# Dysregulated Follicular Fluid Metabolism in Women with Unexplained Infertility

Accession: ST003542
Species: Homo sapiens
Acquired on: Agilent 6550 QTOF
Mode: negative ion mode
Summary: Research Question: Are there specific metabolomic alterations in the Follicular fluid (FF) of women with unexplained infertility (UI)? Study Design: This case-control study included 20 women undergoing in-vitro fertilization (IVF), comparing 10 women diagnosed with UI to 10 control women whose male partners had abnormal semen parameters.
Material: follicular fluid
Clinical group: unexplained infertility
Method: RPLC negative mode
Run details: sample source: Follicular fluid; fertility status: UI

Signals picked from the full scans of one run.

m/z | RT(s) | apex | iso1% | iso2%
332.9918 | 45 | 3.0e2 | - | -
280.9790 | 46 | 5.6e2 | - | -
265.8441 | 46 | 5.0e2 | - | -
266.7881 | 46 | 4.8e2 | - | -
258.9918 | 46 | 4.6e2 | - | -
263.8467 | 46 | 4.1e2 | - | -
228.8485 | 46 | 4.1e2 | - | -
234.9971 | 46 | 4.1e2 | - | -
194.9252 | 46 | 4.1e2 | - | -
256.9986 | 46 | 3.4e2 | - | -
248.9204 | 47 | 4.0e2 | - | -
334.9892 | 47 | 3.6e2 | - | -
159.8423 | 48 | 1.1e3 | - | -
250.8982 | 48 | 6.4e2 | - | -
408.8926 | 48 | 5.2e2 | - | -
146.9832 | 48 | 4.8e2 | - | -
137.8882 | 48 | 3.5e2 | - | -
299.0103 | 48 | 2.3e2 | - | -
162.0152 | 49 | 9.0e2 | - | -
254.9834 | 49 | 6.3e2 | - | -
176.9132 | 49 | 5.3e2 | - | -
248.9903 | 49 | 5.0e2 | - | -
180.8548 | 49 | 5.0e2 | - | -
270.9783 | 49 | 4.4e2 | - | -
372.9989 | 49 | 3.7e2 | - | -
334.9853 | 49 | 3.4e2 | - | -
212.9933 | 49 | 3.3e2 | - | -
154.9451 | 50 | 1.1e3 | - | -
171.0160 | 50 | 5.9e2 | - | -
214.9211 | 50 | 5.7e2 | - | -
372.9266 | 50 | 5.1e2 | - | -
276.9861 | 50 | 4.8e2 | - | -
212.8531 | 50 | 4.0e2 | - | -
246.9969 | 50 | 3.2e2 | - | -
202.9541 | 51 | 4.5e2 | - | -
276.9282 | 51 | 2.9e2 | - | -
406.8936 | 52 | 1.5e3 | 36 | -
210.9456 | 52 | 6.4e2 | - | -
280.9320 | 52 | 5.8e2 | - | -
170.8812 | 52 | 4.8e2 | - | -
